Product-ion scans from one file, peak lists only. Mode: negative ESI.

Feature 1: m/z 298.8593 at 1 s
Main peaks, over 20%: 55.959	61.061	108.991	200.010	280.849.

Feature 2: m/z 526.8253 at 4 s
Other peaks, up to 20%: 294.849. Main peaks, over 20%: 312.860	330.871.

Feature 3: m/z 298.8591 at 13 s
Main peaks, over 20%: 50.982	157.182	253.912	298.859.

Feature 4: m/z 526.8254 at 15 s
Other peaks, up to 20%: 294.849. Main peaks, over 20%: 312.860	330.871.

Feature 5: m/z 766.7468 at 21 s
Main peaks, over 20%: 96.970	176.935	194.947	242.101	256.827	383.816	436.792	454.799	472.814	527.013	633.913.

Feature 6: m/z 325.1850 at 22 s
Other peaks, up to 20%: 65.896	74.926	137.858	262.806	286.688. Main peaks, over 20%: 325.185.

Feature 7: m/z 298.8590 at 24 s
Main peaks, over 20%: 73.935	205.089	244.937	288.321.

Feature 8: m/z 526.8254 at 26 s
Other peaks, up to 20%: 294.850. Main peaks, over 20%: 312.860	330.870.

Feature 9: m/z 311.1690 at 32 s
Other peaks, up to 20%: 52.001	183.012. Main peaks, over 20%: 311.169.

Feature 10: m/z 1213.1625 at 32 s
Other peaks, up to 20%: 158.926	176.936	272.957	282.039	300.048	362.006	402.995. Main peaks, over 20%: 384.984	606.075.

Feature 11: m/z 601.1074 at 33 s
Other peaks, up to 20%: 69.066	115.864	135.830	187.097	297.153	429.259	440.482	589.198. Main peaks, over 20%: 78.959	300.050.

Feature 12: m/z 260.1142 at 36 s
Other peaks, up to 20%: 50.078	63.390	63.687	71.306	71.376. Main peaks, over 20%: 92.928	124.008.

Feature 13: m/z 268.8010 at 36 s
Other peaks, up to 20%: 104.047	150.888	152.884	166.049	192.028	196.981	201.088	256.790. Main peaks, over 20%: 89.024	92.928	94.925	150.017	210.038	211.042.

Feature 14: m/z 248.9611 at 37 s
Main peaks, over 20%: 112.986.

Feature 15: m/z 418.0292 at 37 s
Other peaks, up to 20%: 112.986	128.035	160.008	181.989	199.017	214.049	316.052. Main peaks, over 20%: 304.053	350.041.

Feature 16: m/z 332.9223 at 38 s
Other peaks, up to 20%: 180.973. Main peaks, over 20%: 112.986.

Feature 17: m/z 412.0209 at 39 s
Other peaks, up to 20%: 73.084	102.957	160.008	167.044	176.910	181.990	199.016	207.039	238.081	294.072	310.869	328.096	328.882	332.029. Main peaks, over 20%: 244.898	260.894	320.027	328.059	366.016.

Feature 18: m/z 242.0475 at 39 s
Other peaks, up to 20%: 89.024	168.028	168.043	174.108	242.046. Main peaks, over 20%: 100.968	174.060.

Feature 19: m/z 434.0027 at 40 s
Other peaks, up to 20%: 53.015	60.996	75.955	263.291	411.353. Main peaks, over 20%: 296.017	304.054	350.040.

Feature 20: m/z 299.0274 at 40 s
Other peaks, up to 20%: 78.959	112.986	118.992	131.046	145.062	150.989	154.974	162.982	204.971. Main peaks, over 20%: 282.995	299.027.

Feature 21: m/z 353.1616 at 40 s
Other peaks, up to 20%: 78.959	96.970	159.007	198.918	216.931	287.265	299.025	307.061	325.174. Main peaks, over 20%: 217.087	353.161.

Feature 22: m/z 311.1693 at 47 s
Other peaks, up to 20%: 54.940	59.018	59.894	75.940	144.134	168.990	183.013. Main peaks, over 20%: 311.169.

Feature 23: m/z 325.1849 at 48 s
Other peaks, up to 20%: 54.937	119.055	154.152	323.218. Main peaks, over 20%: 325.185.

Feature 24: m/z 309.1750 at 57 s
Other peaks, up to 20%: 54.981	96.960	289.910. Main peaks, over 20%: 309.174.

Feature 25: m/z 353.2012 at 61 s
Other peaks, up to 20%: 74.041	78.959	96.960	96.970	198.918	216.928	316.841. Main peaks, over 20%: 353.201.

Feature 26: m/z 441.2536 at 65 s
Other peaks, up to 20%: 54.022	96.960	157.033	261.766	306.783	356.294	416.105. Main peaks, over 20%: 441.253.

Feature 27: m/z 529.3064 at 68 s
Other peaks, up to 20%: 52.099	60.240	60.604	66.697	71.923	91.324	93.162	93.170	96.960	111.405	153.258	162.359. Main peaks, over 20%: 529.306.

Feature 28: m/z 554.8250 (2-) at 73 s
Other peaks, up to 20%: 91.399	126.322	135.429	142.554	166.216	198.919	216.929	300.868	336.436	336.888	340.857	349.079	376.786	456.846	656.687	746.798. Main peaks, over 20%: 318.877	402.814	420.826	438.835.

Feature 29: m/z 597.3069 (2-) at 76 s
Other peaks, up to 20%: 91.324	174.249	181.930	183.262	229.642	399.097. Main peaks, over 20%: 152.996	241.012	281.251	315.049	597.306.

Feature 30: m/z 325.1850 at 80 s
Other peaks, up to 20%: 50.942	77.044	131.844	183.012	183.109	194.911. Main peaks, over 20%: 325.184.

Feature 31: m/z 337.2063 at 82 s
Other peaks, up to 20%: 78.959	96.960	116.999	148.975	180.908	198.918	216.929	238.847	282.855	300.866	318.877. Main peaks, over 20%: 96.970	337.206.

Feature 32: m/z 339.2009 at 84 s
Other peaks, up to 20%: 85.985	198.234	213.862. Main peaks, over 20%: 339.201.

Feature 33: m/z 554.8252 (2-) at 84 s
Other peaks, up to 20%: 96.969	100.439	107.594	198.918	336.887	340.859	413.577	547.271. Main peaks, over 20%: 91.324	216.928	300.865	318.878	402.814	420.826	438.836	456.848.

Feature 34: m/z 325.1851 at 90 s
Other peaks, up to 20%: 60.838	82.745	91.316	183.012	292.543. Main peaks, over 20%: 325.185.

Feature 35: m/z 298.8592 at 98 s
Other peaks, up to 20%: 50.340	56.544	68.204	235.695	240.074. Main peaks, over 20%: 91.317	91.346.

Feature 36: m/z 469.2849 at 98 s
Other peaks, up to 20%: 96.960	140.912	351.776	467.549. Main peaks, over 20%: 469.284.

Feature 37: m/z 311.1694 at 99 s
Other peaks, up to 20%: 67.060	186.823	257.163. Main peaks, over 20%: 311.169.

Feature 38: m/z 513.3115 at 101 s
Other peaks, up to 20%: 54.983	63.024	87.861	96.960	115.157	128.992	137.840	153.865	231.157	233.972	298.858	316.869. Main peaks, over 20%: 513.311.

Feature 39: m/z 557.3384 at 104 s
Other peaks, up to 20%: 71.968	96.960	111.971	132.977	238.197. Main peaks, over 20%: 557.337.

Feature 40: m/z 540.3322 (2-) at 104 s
Other peaks, up to 20%: 224.070. Main peaks, over 20%: 255.233	480.311.

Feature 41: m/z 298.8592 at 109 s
Main peaks, over 20%: 79.079	116.877	130.100	232.918.

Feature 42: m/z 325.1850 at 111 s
Other peaks, up to 20%: 50.912	183.012	242.310. Main peaks, over 20%: 325.185.

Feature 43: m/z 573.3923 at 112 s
Main peaks, over 20%: 288.293	513.370.

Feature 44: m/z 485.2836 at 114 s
Other peaks, up to 20%: 55.065	59.913	288.294	403.459. Main peaks, over 20%: 485.283.

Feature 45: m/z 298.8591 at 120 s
Main peaks, over 20%: 102.936	251.068	276.280.

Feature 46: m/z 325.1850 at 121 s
Other peaks, up to 20%: 96.145	123.415	152.014. Main peaks, over 20%: 325.185.

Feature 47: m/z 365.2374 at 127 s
Other peaks, up to 20%: 96.960	150.061	291.905. Main peaks, over 20%: 365.237.

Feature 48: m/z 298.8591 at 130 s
Main peaks, over 20%: 52.004	66.950	87.995.

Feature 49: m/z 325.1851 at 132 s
Other peaks, up to 20%: 78.926	91.318	119.431	183.013. Main peaks, over 20%: 325.185.

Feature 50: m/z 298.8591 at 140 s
Main peaks, over 20%: 64.644	73.649	95.204	149.371	276.790.

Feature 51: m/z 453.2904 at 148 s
Other peaks, up to 20%: 96.960	122.053	135.034	150.933	156.912	180.987	444.964. Main peaks, over 20%: 453.289.

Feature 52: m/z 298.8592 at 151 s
Main peaks, over 20%: 90.006	215.223.

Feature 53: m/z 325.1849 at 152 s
Other peaks, up to 20%: 64.010	96.022	183.012. Main peaks, over 20%: 325.184.

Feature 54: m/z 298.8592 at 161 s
Main peaks, over 20%: 81.949	298.859.

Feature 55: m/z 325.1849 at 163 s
Other peaks, up to 20%: 75.026	104.956	108.042	183.012	191.936	306.820. Main peaks, over 20%: 325.184.

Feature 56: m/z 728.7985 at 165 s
Main peaks, over 20%: 434.862	547.607.

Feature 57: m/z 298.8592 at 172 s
Main peaks, over 20%: 57.035	84.059	162.212.

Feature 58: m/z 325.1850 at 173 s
Other peaks, up to 20%: 61.029	80.099	82.948	96.867	183.012	306.817. Main peaks, over 20%: 325.184.

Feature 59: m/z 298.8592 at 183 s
Other peaks, up to 20%: 52.002	64.920	78.959	102.094	232.860. Main peaks, over 20%: 280.809.

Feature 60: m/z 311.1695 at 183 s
Other peaks, up to 20%: 68.421	183.012	276.157. Main peaks, over 20%: 311.169.

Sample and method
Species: Homo sapiens
MS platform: Thermo Q Exactive Orbitrap
This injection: method: negative polarity, reversed-phase C18; strain: LNCaP AI; material: LNCaP AI cells; extract: butanol-methanol (1:1); chromatography: Reversed phase; Acquity CSH C18 (100 x 2.1mm, 1.7um)
Data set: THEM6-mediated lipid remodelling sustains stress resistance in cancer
